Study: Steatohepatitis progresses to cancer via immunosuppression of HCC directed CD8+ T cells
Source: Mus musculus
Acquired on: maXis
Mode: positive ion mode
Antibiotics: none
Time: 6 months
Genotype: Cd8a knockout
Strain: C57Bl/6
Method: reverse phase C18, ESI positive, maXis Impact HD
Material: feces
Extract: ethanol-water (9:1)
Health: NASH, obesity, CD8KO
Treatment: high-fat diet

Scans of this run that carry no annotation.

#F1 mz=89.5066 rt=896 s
MZ	Abund
77.9960	68
87.0035	999

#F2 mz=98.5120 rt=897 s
MZ	Abund
77.9988	143
86.0064	150
87.0035	999
90.9476	72
96.0089	390

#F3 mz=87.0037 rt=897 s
MZ	Abund
77.9977	28
78.0820	21
82.9982	33
84.0145	16
84.9594	120
87.0034	999

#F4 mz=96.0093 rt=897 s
MZ	Abund
77.9967	129
87.0029	999
90.9478	103
94.0662	50
96.0096	439

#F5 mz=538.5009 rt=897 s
MZ	Abund
166.0262	209
266.9152	106
366.3594	106
377.4337	132
397.8556	106
417.1046	103
433.4825	161
453.1341	112
480.4902	116
482.4687	106
491.5960	132
498.4975	222
507.5054	353
510.0035	999
510.5033	260
518.9979	392
519.2350	119
527.0129	222

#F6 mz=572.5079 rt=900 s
MZ	Abund
164.9866	127
182.0223	135
188.0001	139
332.1115	135
389.9316	115
404.7288	156
459.1852	156
472.1255	147
526.5067	999
527.0116	348
533.8016	119
535.5051	201
539.5007	123
540.4969	332
543.5042	197
547.0217	164
550.1346	115
553.5018	295
